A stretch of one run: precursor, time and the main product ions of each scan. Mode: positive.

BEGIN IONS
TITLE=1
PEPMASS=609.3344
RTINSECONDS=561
122.0730 2
123.0183 4
153.0714 2
155.0484 2
159.0936 2
177.0617 2
177.1462 2
197.0568 4
207.0061 2
217.0798 2
223.0757 2
237.0858 2
240.0410 2
255.1073 4
291.1109 2
293.1676 2
296.3185 2
307.1096 2
307.1400 4
308.2570 3
311.1336 3
322.1394 2
351.1679 2
368.1772 4
368.3496 2
380.2397 2
381.1792 2
439.0807 2
459.3313 2
589.5476 2
605.3087 2
607.1953 3
607.2636 5
607.3217 7
607.5267 3
609.3400 100
END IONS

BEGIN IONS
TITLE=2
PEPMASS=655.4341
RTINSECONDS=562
111.0924 6
115.0472 5
140.0426 5
164.0595 10
183.0406 6
184.1279 5
197.0552 5
211.0816 6
237.0973 11
251.1173 5
256.1088 5
275.1931 8
279.1535 5
280.1525 7
285.2585 5
293.0951 6
309.1501 6
309.2702 7
313.1183 7
326.1635 5
343.1452 5
354.1634 6
359.0876 5
385.2237 5
398.1700 6
436.3024 7
445.2712 13
460.2848 31
467.2393 6
505.2325 5
538.2300 5
584.5132 5
652.4769 6
653.3298 19
653.5678 8
655.4333 100
END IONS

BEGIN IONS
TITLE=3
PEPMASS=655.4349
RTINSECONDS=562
81.0403 10
120.9858 7
123.0194 9
145.0425 8
181.0674 7
209.0927 10
223.0875 7
228.1431 7
235.1178 7
267.1102 7
283.2604 9
301.0905 7
307.1455 12
323.1360 7
351.1583 9
367.1673 14
385.1751 11
397.1693 7
407.2067 10
435.1574 8
445.2581 27
446.2650 10
447.2755 7
460.2897 57
485.1782 7
531.3461 7
540.2910 8
567.4698 7
576.9574 8
641.6157 7
652.4247 7
653.3201 18
653.3771 23
653.4957 14
653.5709 10
655.4314 100
END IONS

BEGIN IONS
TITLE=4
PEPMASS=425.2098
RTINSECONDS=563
121.0738 12
122.0416 11
123.0164 33
124.0597 10
125.0326 8
135.0537 9
137.0325 13
149.0320 9
153.0272 18
163.0469 10
179.0719 9
189.9081 8
195.0796 9
197.1036 9
209.0703 10
219.1259 10
235.0869 8
235.1087 12
252.9664 8
255.1114 11
267.1756 8
277.1142 11
282.0101 9
284.8123 9
295.1433 14
295.1780 8
351.1973 10
352.1795 9
365.2606 11
366.1580 10
379.1242 9
390.1100 9
415.7697 8
423.1925 43
423.2571 36
425.2050 100
END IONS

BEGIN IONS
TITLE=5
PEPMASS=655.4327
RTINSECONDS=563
123.0143 3
170.9877 3
178.1221 2
184.1135 3
209.0632 3
228.1370 4
235.1101 2
237.0987 3
295.1022 2
295.1338 3
303.1232 2
309.1193 2
311.1385 3
316.0460 3
344.1060 3
353.1172 3
361.1552 2
371.1301 4
382.2067 2
385.1906 2
390.0636 2
445.2606 30
446.2679 9
460.2891 39
461.2905 11
585.4738 2
602.0004 2
621.3799 3
652.6015 2
652.6677 3
653.3169 3
653.3519 3
653.4025 5
653.4914 5
653.5920 7
655.4348 100
END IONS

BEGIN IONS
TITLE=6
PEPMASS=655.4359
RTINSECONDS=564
82.9768 1
123.0158 4
195.0820 3
211.0858 1
219.1958 2
227.0874 1
237.0941 1
255.1222 2
267.1041 1
295.1473 1
326.1937 1
352.2017 1
369.1810 2
385.1638 1
393.1890 1
393.2126 2
399.1866 2
403.1949 2
409.2047 1
413.1741 1
417.2331 4
418.2438 2
443.2855 2
445.2637 33
446.2683 12
447.2624 2
447.3002 2
460.2881 19
461.2935 10
488.2574 2
521.2084 1
652.4089 3
652.6159 1
653.3432 3
653.5408 2
655.4355 100
END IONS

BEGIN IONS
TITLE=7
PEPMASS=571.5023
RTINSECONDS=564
99.0143 7
115.9356 6
124.0635 8
178.0726 8
181.0623 6
183.0368 6
193.0627 9
195.0434 5
197.0575 5
219.0751 7
221.1017 5
237.0900 5
251.1065 9
253.1371 6
267.1436 10
278.0161 5
284.2776 6
295.1451 8
307.1718 10
309.1357 5
309.1562 5
311.1399 12
314.1694 6
329.1504 7
375.3155 6
389.1841 5
402.0571 7
406.3203 6
409.2731 6
444.3521 6
528.8193 5
568.4660 11
569.2886 17
569.4387 10
569.4951 12
571.5068 100
END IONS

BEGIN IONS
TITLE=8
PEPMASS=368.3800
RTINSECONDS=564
116.0510 6
116.0791 6
121.0405 7
123.0164 19
123.0560 6
137.0333 15
138.0337 7
140.0073 13
159.0153 7
163.0501 7
167.0478 6
171.0416 6
177.0676 36
179.0523 17
181.0670 24
183.0440 6
191.0502 10
197.0578 8
205.1316 7
237.0954 35
239.1478 10
249.1378 8
251.1180 10
257.0946 7
279.1477 11
293.2186 7
306.2085 6
307.2265 6
309.1556 12
311.1688 8
355.0566 9
366.1501 8
366.1860 12
366.2580 11
366.3632 25
368.3804 100
END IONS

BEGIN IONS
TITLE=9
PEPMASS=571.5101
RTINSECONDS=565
123.0595 12
124.9379 9
129.9897 10
137.0342 16
139.0531 22
154.0406 11
169.0228 10
190.1402 9
191.0448 12
207.0020 10
211.0749 10
213.0351 10
216.9577 12
226.0931 9
237.0944 14
260.1265 9
269.1132 10
284.2832 9
285.1606 9
285.2144 16
293.1285 10
295.1002 9
313.1490 12
349.1499 10
351.1259 12
400.2031 10
403.2066 10
443.2267 10
481.1920 10
482.9260 12
510.2694 10
515.2764 10
554.2462 9
568.4772 21
569.2967 81
571.5096 100
END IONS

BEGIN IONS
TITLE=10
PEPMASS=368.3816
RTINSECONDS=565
123.0159 26
124.9954 7
141.0281 9
159.0607 7
164.0556 10
177.0686 18
179.0831 14
181.0263 10
181.0655 33
188.0527 7
193.0725 10
193.1353 7
197.0560 7
205.0670 6
209.0528 10
219.0847 9
223.0753 7
237.0601 6
237.0950 34
241.2201 7
251.0737 7
253.0923 15
253.1292 13
263.1450 8
294.2053 8
307.1357 13
311.1397 7
321.1147 9
324.3497 12
335.2071 8
339.1057 8
349.1799 8
366.1483 11
366.3090 8
366.3619 11
368.3770 100
END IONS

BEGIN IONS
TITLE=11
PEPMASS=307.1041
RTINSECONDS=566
80.9175 35
80.9994 8
81.0409 8
82.9127 5
97.0738 8
117.0469 8
140.8841 8
157.0403 8
161.0715 7
167.0610 6
167.9692 6
174.0704 6
179.0482 6
179.1625 7
191.0120 9
191.0524 11
192.0546 6
205.0616 5
205.1051 6
233.0977 9
237.1290 4
243.1248 9
245.0996 7
247.0431 8
249.0934 18
249.1303 9
249.1601 8
250.1609 8
250.2481 4
251.0686 4
268.2802 5
291.2545 9
305.1436 100
305.1909 22
305.2373 12
307.1070 33
END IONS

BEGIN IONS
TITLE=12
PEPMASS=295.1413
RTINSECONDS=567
90.9469 11
111.0512 6
114.1010 6
123.0155 22
123.0590 7
133.0422 4
158.9432 7
163.0895 4
165.0283 7
165.1435 6
176.9781 6
179.0236 6
179.0466 8
179.0915 10
184.9563 5
191.0117 5
195.0815 18
205.1383 4
207.0775 8
209.0545 5
219.0775 6
221.0954 6
223.0616 7
223.0826 8
235.1188 9
236.0862 7
236.1098 5
237.0922 18
238.0957 5
252.2539 6
254.2686 4
279.0893 7
292.1519 4
293.1202 28
293.1581 12
295.1397 100
END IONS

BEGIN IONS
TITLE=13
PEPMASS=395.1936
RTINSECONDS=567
90.9500 8
123.0165 17
137.0326 11
153.0682 11
158.9399 8
169.0296 16
177.0674 8
177.1097 8
179.0479 11
183.0456 16
205.0633 17
207.0862 9
209.0607 8
211.0739 11
223.0845 14
234.1017 10
235.1158 9
237.0981 12
239.0624 8
252.0834 8
261.0986 8
277.1834 9
279.1157 8
280.1497 10
303.2140 8
305.1288 8
305.1605 13
325.1438 8
337.1575 15
359.2083 8
366.8142 10
379.2965 20
393.1003 10
393.1470 15
393.2012 100
393.2900 68
END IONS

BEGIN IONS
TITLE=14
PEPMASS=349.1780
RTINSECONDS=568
83.0283 5
115.0528 5
124.9914 4
133.0379 4
138.8770 4
165.0398 5
177.0794 6
181.0671 6
191.0445 5
191.0958 4
195.0916 4
207.0764 5
207.1171 5
226.9034 4
233.0317 4
236.1529 4
247.0866 4
261.1317 4
263.1453 5
285.1273 5
287.0358 6
289.1602 4
291.1472 20
293.1186 16
293.1606 5
294.1273 4
303.0854 4
309.0864 4
315.1768 7
330.1284 5
332.1730 4
333.2646 5
347.1662 14
347.2497 25
347.2850 8
349.1755 100
END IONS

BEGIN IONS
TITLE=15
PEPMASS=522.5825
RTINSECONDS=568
111.0183 56
112.9869 54
137.0348 43
179.0482 56
179.0800 47
190.1228 56
191.0077 52
219.0819 63
221.0926 55
223.0648 48
225.0542 44
233.0983 63
257.1743 46
270.2956 47
284.3529 47
297.1209 47
298.3118 43
317.1977 54
320.1456 57
333.1590 52
352.2137 56
358.2242 45
382.1503 45
408.1660 52
409.1821 43
433.3421 57
447.2578 51
465.2830 56
479.9648 45
503.8365 45
507.4122 60
507.5672 45
519.2402 54
520.2510 51
520.2932 45
520.5483 100
END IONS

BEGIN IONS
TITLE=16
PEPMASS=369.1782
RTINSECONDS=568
98.0360 7
107.9427 8
113.0400 8
115.0474 7
123.0171 11
133.0746 6
135.0537 13
137.0354 13
165.0685 6
169.0718 6
177.0679 7
179.0443 8
179.0873 11
181.0599 6
183.0421 13
191.0853 6
193.0644 8
197.0956 9
209.0637 11
221.0941 6
223.1063 7
233.1389 6
238.0995 6
239.0710 7
251.1083 8
265.0939 7
281.1253 10
293.1262 8
295.1414 9
303.2385 9
307.1360 6
359.1167 6
365.9578 7
367.1632 40
367.1992 40
369.1800 100
END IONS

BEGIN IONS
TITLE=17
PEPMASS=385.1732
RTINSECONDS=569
124.9976 51
137.0355 35
139.0527 32
162.0635 28
163.0513 63
164.0659 38
177.0747 51
179.0428 33
183.0410 29
191.0508 39
197.0632 40
209.0624 56
210.0656 27
210.1030 29
213.1275 29
221.0997 43
223.0869 32
227.1140 34
239.1155 30
245.1358 26
253.1205 36
255.1094 87
295.1433 29
307.1263 29
313.1560 28
315.1783 36
326.1917 32
341.1180 26
347.1100 27
382.9716 26
383.0771 28
383.1186 29
383.1864 100
383.2367 58
383.2635 91
383.3865 37
END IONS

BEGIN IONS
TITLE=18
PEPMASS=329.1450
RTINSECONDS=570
79.9926 17
123.0168 13
124.0215 7
124.9978 6
125.0229 6
132.9577 6
134.9758 8
137.0310 15
139.0732 9
155.0899 7
156.0444 5
157.0962 6
163.0596 6
173.0006 5
173.8787 9
183.0456 25
184.0443 7
187.0606 6
194.0732 7
197.0591 27
203.2280 6
237.0912 6
238.2511 12
253.0891 15
255.1008 15
272.1516 11
285.3105 6
290.9647 7
291.0650 6
309.0775 7
326.3272 6
327.0981 7
327.1356 20
327.1647 22
327.3255 10
329.1458 100
END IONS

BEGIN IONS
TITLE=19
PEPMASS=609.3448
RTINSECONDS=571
123.0137 3
125.0232 2
137.0345 3
171.0233 2
177.0761 2
179.0411 2
193.0675 2
195.0411 2
197.0579 2
200.9398 2
211.0406 2
221.0607 2
221.0939 3
237.0630 2
237.0937 2
239.1104 2
249.1303 2
282.3026 2
295.1340 2
306.1224 2
311.1390 2
314.2384 2
321.1423 2
327.3311 2
337.1494 2
377.2910 2
392.2175 2
441.2010 2
447.2295 2
493.2364 2
523.2803 2
607.2957 5
607.3330 8
607.4327 2
607.4732 2
609.3383 100
END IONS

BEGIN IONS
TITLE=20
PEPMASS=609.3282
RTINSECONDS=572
137.0399 28
151.1255 26
153.1042 28
165.1375 26
177.0724 25
181.0592 25
183.0374 28
193.0627 46
195.1725 26
209.0965 29
219.0791 29
253.0815 25
269.1242 25
282.2751 25
323.1286 30
324.2859 30
336.1797 41
340.1309 27
343.1580 25
345.1396 45
353.1754 28
381.1960 25
383.2766 28
387.1455 28
405.1453 25
439.1828 26
509.3568 28
565.1152 28
579.3766 28
590.5350 25
607.0675 37
607.2684 35
607.3152 52
607.3668 100
607.4235 53
607.5331 27
END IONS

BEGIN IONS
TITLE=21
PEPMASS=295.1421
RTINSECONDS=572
109.0747 5
123.0141 19
158.9503 8
169.0653 5
175.0877 5
179.0465 10
181.0997 6
195.0823 5
209.0639 6
218.1695 6
223.0733 4
223.1038 7
224.9985 5
235.0772 3
235.1117 13
236.0777 4
237.0965 8
237.1294 11
238.0993 5
240.1581 4
256.2516 6
261.0597 7
275.0791 5
277.0796 3
279.2107 3
293.1219 11
293.1590 3
295.1380 100
END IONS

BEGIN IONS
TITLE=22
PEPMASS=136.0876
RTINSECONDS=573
121.0602 22
136.0877 100
END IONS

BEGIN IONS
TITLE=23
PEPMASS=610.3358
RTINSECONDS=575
123.0168 5
137.0346 4
173.0783 3
180.0575 3
181.0661 6
191.0516 7
195.0804 4
197.0576 3
207.0865 3
212.0864 3
223.0800 6
235.1062 5
249.1699 4
269.0635 3
287.1266 3
287.1432 3
309.1935 3
315.1487 3
319.1652 3
323.1009 5
356.0639 4
368.1702 3
407.2412 3
420.2456 4
431.2170 3
513.1389 3
547.3932 3
574.5917 3
575.2297 3
593.5214 3
607.2668 5
607.3210 14
607.3891 8
608.3176 8
608.3835 6
610.3424 100
END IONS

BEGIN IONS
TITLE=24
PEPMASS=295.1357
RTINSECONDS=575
90.9459 17
95.0185 6
123.0125 11
133.0788 5
134.9812 9
137.0298 5
141.1437 8
153.1360 6
158.9448 10
163.0529 8
173.0007 5
177.0736 4
179.0460 8
180.0861 5
181.0661 7
194.0704 8
195.0810 11
197.1347 7
223.0787 4
226.9347 7
237.0932 43
238.1021 6
254.0851 7
254.2697 4
263.1153 5
265.0002 3
292.1807 5
293.1282 33
293.1590 19
293.1917 18
295.1394 100
END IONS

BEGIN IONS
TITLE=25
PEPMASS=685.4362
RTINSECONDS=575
83.0498 15
111.0534 17
136.9851 91
152.9793 17
170.9919 22
177.0729 13
178.9798 20
209.0647 13
243.0231 13
243.0510 16
283.0981 27
293.1205 13
311.2839 15
313.1420 17
341.1371 13
357.1562 23
367.1691 17
369.1512 18
369.1959 12
371.2794 14
385.2055 15
407.2956 100
408.2956 36
409.2870 18
412.0288 13
473.4514 14
536.4395 15
626.4846 13
629.5256 14
671.6194 15
682.4763 32
683.3100 22
683.3788 18
683.5585 27
683.7103 16
685.4446 97
END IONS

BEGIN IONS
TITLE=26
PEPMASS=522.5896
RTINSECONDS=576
123.0177 2
136.0203 2
152.0186 2
153.0278 2
165.0495 2
177.0734 2
193.0680 4
209.0624 3
218.0321 2
233.2113 2
237.0932 3
251.1093 2
261.1335 2
265.0930 2
270.2981 6
277.7992 2
279.1010 2
288.0482 2
293.1211 2
295.1407 4
298.3349 3
299.3016 2
309.1497 3
310.1588 2
337.1525 3
337.1865 2
403.2063 2
435.1872 3
449.8508 2
461.2818 2
475.2597 2
519.3565 2
520.1878 3
520.3734 2
520.5689 3
522.5951 100
END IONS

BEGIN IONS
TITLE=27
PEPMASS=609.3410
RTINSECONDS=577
125.0708 2
147.0553 2
165.1383 2
179.0520 2
223.0762 2
235.0039 2
253.0898 2
277.1205 2
295.1330 2
306.1006 2
310.2928 2
311.1638 2
323.0703 2
326.2973 2
333.1543 2
351.1685 2
352.1735 4
353.1541 2
361.1551 2
409.2259 2
413.1758 2
430.0813 2
437.2482 2
463.1972 3
507.3021 2
529.8575 2
561.3502 2
590.4352 2
606.3023 4
606.4420 3
606.6140 2
607.3092 5
607.3622 4
607.4250 3
607.5249 3
609.3380 100
END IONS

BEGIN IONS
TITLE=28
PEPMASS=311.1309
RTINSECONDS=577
97.0357 11
97.0698 11
105.0398 11
106.9846 10
111.0879 15
121.0362 10
123.0169 69
123.0549 9
124.0575 10
125.0002 9
133.9170 11
137.0347 26
151.1274 11
154.0369 11
169.0257 17
177.0756 10
179.0482 12
181.0626 25
181.1013 14
183.0382 12
193.0580 13
197.0633 28
197.0935 10
225.0580 11
235.0854 12
237.0951 13
238.0971 14
250.1384 18
251.1105 14
253.1216 23
268.2886 15
275.2596 10
281.0332 10
296.1484 12
309.1228 63
309.1589 100
END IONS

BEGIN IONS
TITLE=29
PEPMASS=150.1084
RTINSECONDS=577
120.0564 4
122.0691 22
123.0739 4
135.0784 3
150.1053 100
END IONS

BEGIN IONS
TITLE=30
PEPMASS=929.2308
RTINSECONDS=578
194.0718 8
197.0957 8
201.0285 14
205.0033 9
225.0335 12
233.0883 12
241.0339 8
247.1486 9
275.0736 9
284.9937 14
293.1582 10
310.1760 8
343.0212 12
347.1369 8
355.0616 13
356.0623 15
373.0914 25
429.0840 20
434.0757 8
436.2567 9
445.1130 12
484.9661 10
497.2388 11
512.2677 8
558.4721 11
584.3895 10
629.4996 12
815.5984 9
827.5572 8
867.7516 9
924.8168 13
925.5302 10
925.6068 10
926.6114 8
926.7835 10
929.2260 100
END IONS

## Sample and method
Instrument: maXis
Sample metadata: run type: blank
Data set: 20200205 FecalKit LCMS Evaluation
Tags: fecal, swabs
